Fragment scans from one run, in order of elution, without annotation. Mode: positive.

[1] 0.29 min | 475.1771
[130.085[1000]; 133.060[673]; 131.088[107]; 87.055[53]; 116.033[50]; 84.081[49]; 134.045[49]; 134.063[47]; 88.039[18]; 119.015[16]; 74.023[10]]

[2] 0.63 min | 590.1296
[193.063[1000]; 269.028[593]; 176.037[502]; 223.023[227]; 322.109[222]; 158.025[182]; 175.054[127]; 233.057[124]; 321.098[120]; 461.089[105]; 270.027[75]; 215.048[71]; 194.068[69]; 191.046[63]; 344.051[62]; 183.027[60]; 501.076[56]; 590.129[54]]

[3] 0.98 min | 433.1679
[433.169[1000]; 165.091[144]; 229.066[110]; 227.081[68]; 176.042[60]; 251.049[48]]

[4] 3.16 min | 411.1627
[411.163[1000]; 409.184[244]; 136.073[25]]

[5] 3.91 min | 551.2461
[551.247[1000]; 303.048[164]; 389.190[153]; 331.169[75]; 390.195[58]; 110.070[41]; 493.207[39]; 304.054[31]; 325.104[29]; 494.206[24]; 143.119[24]; 331.670[22]; 120.082[20]; 171.111[20]; 302.962[19]; 235.093[19]]

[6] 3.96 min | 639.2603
[639.263[1000]; 391.210[293]; 595.272[153]; 392.217[80]; 373.198[53]; 596.279[47]; 271.042[31]; 177.055[21]; 316.203[20]; 272.049[19]; 380.153[17]]

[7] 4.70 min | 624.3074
[622.029[1000]; 540.006[114]; 477.991[41]; 558.015[35]; 475.994[27]; 393.970[21]; 415.972[17]; 413.978[16]; 455.988[14]; 145.049[13]; 541.009[10]; 127.038[10]]

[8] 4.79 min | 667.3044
[622.029[1000]; 623.032[161]; 145.049[158]; 127.038[112]; 421.343[61]; 129.054[53]; 540.007[46]; 159.028[44]; 231.047[35]; 85.028[35]; 409.348[31]; 146.054[31]; 439.357[30]; 105.019[27]; 147.068[27]]

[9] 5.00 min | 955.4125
[120.080[1000]; 217.117[505]; 354.180[216]; 110.071[168]; 948.411[106]; 143.116[103]; 955.411[91]; 86.095[86]; 948.915[86]; 947.915[75]; 219.113[68]; 218.116[64]; 948.162[52]; 215.099[50]; 187.143[49]; 467.265[43]]

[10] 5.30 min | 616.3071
[145.049[1000]; 540.002[917]; 558.021[549]; 475.989[411]; 477.992[327]; 455.990[313]; 393.972[262]; 423.362[230]; 424.362[179]; 141.016[169]; 307.100[157]; 129.054[156]; 457.984[156]]

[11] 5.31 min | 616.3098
[540.007[1000]; 145.049[835]; 558.016[673]; 477.991[560]; 475.997[419]; 141.016[382]; 455.992[345]; 175.149[298]; 415.975[262]; 423.367[254]; 393.971[233]; 129.052[228]]

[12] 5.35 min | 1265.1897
[1265.193[1000]; 217.118[355]; 354.175[198]; 171.148[174]; 1243.865[137]; 120.079[124]; 1243.530[113]; 1244.192[98]; 199.142[91]; 1216.521[64]; 1216.175[63]; 1243.180[58]; 1244.524[58]; 1244.862[57]; 1259.181[56]; 521.209[53]; 1258.863[51]; 1255.865[50]]

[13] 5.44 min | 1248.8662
[1248.870[1000]; 217.118[356]; 171.148[191]; 1204.518[169]; 354.179[148]; 1204.858[139]; 1205.185[120]; 104.053[106]; 120.080[95]; 199.143[87]; 1205.530[76]; 1239.215[75]; 1238.868[68]; 1223.205[67]; 374.169[67]; 1239.535[62]; 1204.188[61]; 1238.541[54]]

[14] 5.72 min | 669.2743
[622.030[1000]; 493.240[199]; 623.038[135]; 669.270[83]; 449.248[83]; 494.243[81]; 245.065[51]; 625.284[45]; 289.052[44]]

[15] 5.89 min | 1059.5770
[423.362[1000]; 424.365[288]; 405.352[231]; 599.396[115]; 147.063[94]; 441.372[92]; 129.054[80]; 141.016[78]; 365.323[74]; 203.180[70]; 581.386[59]; 406.361[57]; 425.369[57]; 159.028[54]; 600.398[52]; 511.378[48]; 217.194[48]; 582.385[46]]

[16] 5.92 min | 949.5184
[949.517[1000]; 507.132[257]; 426.381[100]; 425.378[91]; 508.137[89]; 525.148[78]; 205.194[35]; 147.063[28]; 141.018[25]; 415.118[25]; 311.123[25]; 163.058[25]; 427.392[25]; 191.183[22]; 407.368[21]; 463.136[21]; 331.099[20]]

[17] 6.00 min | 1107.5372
[1107.537[1000]; 523.126[109]; 423.359[36]; 145.046[31]; 524.127[20]; 490.231[16]; 163.059[15]; 979.445[13]; 980.455[12]; 424.371[11]; 461.117[11]; 557.101[11]]

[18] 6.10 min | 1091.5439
[1091.543[1000]; 507.131[86]; 508.137[27]; 423.366[20]; 129.057[13]; 145.046[11]]

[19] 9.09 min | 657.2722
[657.269[1000]; 529.383[69]]

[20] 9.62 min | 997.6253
[335.257[1000]; 613.481[336]; 336.261[255]; 261.221[218]; 595.473[170]; 614.485[151]; 333.242[95]; 337.275[83]; 259.205[79]; 163.058[76]; 596.476[62]; 135.116[51]; 615.490[50]; 243.213[42]; 123.117[40]; 147.112[35]; 334.242[33]; 161.133[29]]

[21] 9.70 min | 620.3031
[561.287[1000]; 540.006[608]; 562.292[361]; 477.991[306]; 558.016[206]; 475.995[130]; 593.278[128]; 393.970[127]; 620.299[116]; 455.988[111]; 413.975[94]; 541.010[84]; 415.970[79]; 331.952[73]; 460.227[69]; 461.227[69]; 563.294[68]; 589.278[55]]

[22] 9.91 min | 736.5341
[736.535[1000]; 482.314[6]]

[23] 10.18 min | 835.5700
[335.258[1000]; 336.261[218]; 261.222[192]; 613.480[111]; 337.273[110]; 595.473[104]; 614.493[71]; 333.243[69]; 596.474[68]; 147.115[62]; 259.205[52]; 109.101[42]; 262.225[42]; 243.208[38]; 95.085[33]; 121.100[33]; 135.116[32]; 263.237[30]]

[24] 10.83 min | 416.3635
[151.075[1000]; 416.365[184]; 150.067[171]; 191.106[136]; 152.079[127]; 177.091[101]; 205.121[50]; 123.079[35]; 165.090[29]; 164.083[24]; 178.094[23]; 135.079[21]; 163.073[20]; 173.097[19]; 192.106[17]; 122.072[17]; 219.138[16]; 162.067[14]]

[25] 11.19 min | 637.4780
[637.482[1000]; 337.271[91]; 203.053[60]; 335.252[49]]

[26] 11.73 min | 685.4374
[685.437[1000]; 552.332[11]]

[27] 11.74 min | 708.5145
[607.390[1000]; 663.454[991]; 551.330[948]; 664.460[595]; 495.266[549]; 552.335[450]; 608.397[424]; 496.267[224]; 609.398[142]; 665.464[137]; 439.201[95]; 553.336[61]; 708.510[53]; 607.312[44]; 440.206[33]; 666.461[31]; 497.268[27]; 663.339[23]]

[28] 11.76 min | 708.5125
[607.392[1000]; 663.454[882]; 551.329[868]; 495.266[697]; 664.456[477]; 608.394[472]; 552.331[346]; 496.269[244]; 439.203[88]; 665.462[87]; 609.398[79]; 553.334[69]; 497.278[39]; 440.203[29]; 708.511[28]; 666.454[15]; 383.140[14]; 610.404[14]]

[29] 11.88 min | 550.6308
[550.629[1000]; 298.350[55]]

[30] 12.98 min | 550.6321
[550.629[1000]; 298.351[44]]

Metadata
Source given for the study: food metagenome
Acquired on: maXis
This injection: method: C18 reverse phase, positive ESI, maXis Impact HD; extract: ethanol-water; material: food
Title: GFOP - Food - Plate1-26;28
